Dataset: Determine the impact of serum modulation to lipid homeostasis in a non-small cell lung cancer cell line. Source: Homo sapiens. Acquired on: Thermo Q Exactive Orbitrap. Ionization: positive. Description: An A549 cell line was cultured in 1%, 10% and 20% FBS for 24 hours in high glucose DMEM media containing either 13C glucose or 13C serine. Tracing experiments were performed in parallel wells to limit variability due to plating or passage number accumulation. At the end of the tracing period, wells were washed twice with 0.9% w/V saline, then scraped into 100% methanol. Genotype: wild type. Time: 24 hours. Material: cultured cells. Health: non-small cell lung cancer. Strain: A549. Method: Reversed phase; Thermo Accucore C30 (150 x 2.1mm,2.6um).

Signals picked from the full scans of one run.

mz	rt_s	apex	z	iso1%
708.511	1088	1.4e7	1	50
766.573	1088	4.0e6	1	45
607.390	1088	2.1e6	1	36
723.510	1088	8.9e5	1	38
327.077	1088	5.3e5	1	21
796.584	1088	4.9e5	-	-
799.594	1088	3.5e5	-	-
1342.925	1089	1.8e6	1	93
1370.956	1089	4.5e5	1	88
721.505	1089	3.7e5	1	50
814.573	1090	6.0e5	-	-
551.328	1090	4.8e5	1	39
685.434	1090	4.6e6	1	43
764.573	1090	7.0e5	-	-
701.409	1090	6.7e5	1	41
766.538	1091	3.2e6	1	44
792.589	1091	2.0e6	1	47
788.519	1091	3.3e5	1	50
709.551	1092	5.2e5	1	44
692.558	1095	8.5e5	-	-
674.504	1095	4.8e5	1	41
494.565	1095	3.7e5	1	32
768.490	1096	5.5e5	1	48
757.546	1096	3.9e5	1	36
724.527	1097	1.9e7	1	45
727.537	1097	8.4e6	1	40
746.509	1097	2.4e6	1	39
735.563	1097	2.1e6	1	40
733.557	1097	1.6e6	-	-
739.576	1097	9.5e5	-	-
731.550	1097	7.5e5	-	-
738.572	1097	5.5e5	-	-
754.537	1097	5.3e5	1	69
583.507	1097	3.9e5	1	36
693.561	1097	3.2e5	-	-
749.518	1097	9.4e5	1	37
966.315	1097	3.7e5	-	-
816.619	1097	3.3e5	-	-
775.534	1098	3.2e5	-	-
753.552	1098	2.6e6	1	38
967.317	1098	3.7e5	1	74
750.542	1099	5.5e6	1	45
742.573	1099	1.1e6	-	-
744.589	1099	7.2e5	-	-
772.524	1099	6.2e5	1	49
743.577	1102	4.5e5	-	-
429.088	1102	6.1e5	-	-
961.802	1102	5.6e5	1	73
956.847	1102	5.5e5	1	57
713.233	1102	3.9e5	1	58
768.589	1103	3.6e6	1	51
982.254	1103	4.8e5	1	98
684.202	1103	6.4e7	1	67
771.599	1103	1.6e6	-	-
779.626	1103	4.5e5	1	54
718.573	1104	5.0e6	-	-
550.628	1104	4.9e6	1	43
712.233	1104	7.0e5	-	-
722.586	1104	5.2e5	1	44
651.144	1104	4.5e5	-	-
538.518	1104	4.2e5	1	40
840.628	1104	4.2e5	-	-
801.609	1104	4.0e5	1	50
783.639	1104	2.9e5	-	-
834.599	1105	3.0e6	1	49
700.526	1105	8.3e5	1	37
759.653	1105	2.5e6	-	-
756.550	1106	7.7e5	1	43
837.609	1106	7.6e5	1	53
759.559	1106	4.7e5	-	-
733.556	1106	3.1e5	-	-
737.578	1106	1.2e7	1	52
745.606	1106	1.0e7	-	-
747.612	1106	9.4e6	1	59
746.609	1106	7.9e6	-	-
743.598	1106	7.8e6	-	-
744.602	1106	7.4e6	-	-
742.595	1106	6.5e6	-	-
751.626	1106	5.2e6	1	53
741.592	1106	4.4e6	-	-
740.588	1106	4.3e6	-	-
755.639	1106	4.2e6	1	56
794.604	1106	3.6e6	1	80
520.435	1106	2.1e6	1	35
719.577	1106	1.9e6	1	30
729.552	1106	6.0e5	1	30
729.610	1106	3.5e5	1	63
734.568	1107	1.7e7	1	44
731.604	1107	3.0e6	1	43
797.614	1107	2.0e6	1	46
761.656	1107	1.3e6	1	29
766.674	1107	5.1e5	-	-
727.603	1107	3.2e5	-	-
802.553	1107	3.1e5	-	-
850.551	1107	4.9e5	-	-
793.601	1108	2.3e6	-	-
726.542	1108	4.7e5	-	-
593.559	1108	3.4e5	-	-
760.584	1109	2.0e8	1	48
763.594	1109	1.4e8	1	51
771.619	1109	5.4e7	1	65
769.613	1109	4.1e7	-	-
770.616	1109	3.8e7	-	-
775.633	1109	3.5e7	1	39
768.610	1109	3.4e7	-	-
766.603	1109	2.9e7	-	-
767.607	1109	2.7e7	-	-
782.564	1109	8.7e6	1	45
779.646	1109	6.7e6	1	42
787.672	1109	1.8e6	1	36
816.422	1109	1.7e6	-	-
790.592	1109	1.5e6	-	-
796.610	1109	1.4e6	-	-
787.582	1109	1.2e6	-	-
492.440	1109	8.4e5	1	32
798.538	1109	8.3e5	-	-
553.567	1109	6.0e5	1	53
801.628	1109	3.7e5	1	46
798.598	1109	3.6e5	-	-
773.078	1109	2.9e5	1	68
803.630	1109	4.1e6	1	45
571.577	1109	1.1e6	1	37
704.556	1109	4.7e5	1	48
783.659	1110	3.3e6	1	51
785.574	1110	5.7e6	-	-
1221.342	1110	2.0e6	1	90
791.595	1110	1.7e6	-	-
1220.342	1110	1.6e6	-	-
792.597	1110	1.4e6	-	-
795.560	1110	6.8e5	1	41
801.549	1110	6.5e5	-	-
791.684	1110	3.9e5	-	-
786.598	1111	6.0e7	-	-
790.611	1111	2.9e7	-	-
788.605	1111	1.3e7	-	-
811.589	1111	2.6e6	1	45
794.625	1111	2.2e6	-	-
792.550	1111	9.0e5	1	48
799.542	1111	4.5e5	-	-
800.624	1111	3.1e5	-	-
806.666	1111	3.7e5	-	-
796.631	1112	2.2e6	-	-
738.543	1112	3.9e5	1	57
807.668	1112	3.1e5	-	-
789.608	1113	6.3e7	-	-
787.602	1113	3.0e7	-	-
791.615	1113	1.6e7	1	34
797.635	1113	3.6e6	1	71
808.580	1113	3.0e6	1	48
801.648	1113	2.9e6	1	45
795.628	1113	2.4e6	-	-
777.326	1113	6.9e6	1	27
805.662	1113	7.5e5	-	-
820.356	1113	6.9e5	1	29
798.255	1113	4.0e5	1	38
760.302	1114	8.9e6	1	28
782.281	1114	1.2e6	1	35
817.424	1114	7.1e5	1	32
805.357	1114	2.3e6	1	28
624.235	1114	4.4e5	1	60
841.631	1115	4.9e5	1	60
730.574	1115	6.5e5	-	-
731.580	1116	8.0e5	-	-
729.574	1116	6.7e5	-	-
727.567	1116	6.1e5	-	-
726.563	1116	3.6e5	-	-
577.518	1116	3.5e5	-	-
721.547	1117	2.1e6	1	48
839.625	1117	8.4e5	1	49
728.570	1117	5.5e5	-	-
740.520	1117	5.1e5	-	-
733.590	1117	4.7e5	-	-
718.537	1117	4.9e6	1	40
819.631	1117	4.4e5	-	-
725.560	1117	3.9e5	-	-
729.553	1117	3.7e5	1	26
810.599	1118	1.2e7	1	45
813.610	1118	4.4e6	1	39
823.643	1118	7.7e5	1	58
753.552	1118	7.0e5	1	44
832.581	1118	6.0e5	1	51
769.544	1118	5.3e5	1	43
818.631	1118	3.9e5	-	-
750.543	1118	1.4e6	1	49
821.637	1118	6.5e5	1	76
826.653	1118	3.5e5	-	-
744.554	1119	8.4e6	1	45
747.564	1119	7.4e6	1	40
726.542	1119	1.0e6	1	43
603.534	1119	5.5e5	1	41
820.634	1119	4.8e5	-	-
757.597	1119	3.8e5	-	-
606.544	1119	3.5e5	1	49
756.592	1119	3.2e5	-	-
836.615	1119	2.1e6	1	49
766.535	1119	7.1e5	1	48
774.315	1119	3.9e5	1	32
753.584	1119	3.1e5	1	77
827.656	1120	3.7e5	1	39
706.573	1120	3.2e5	-	-
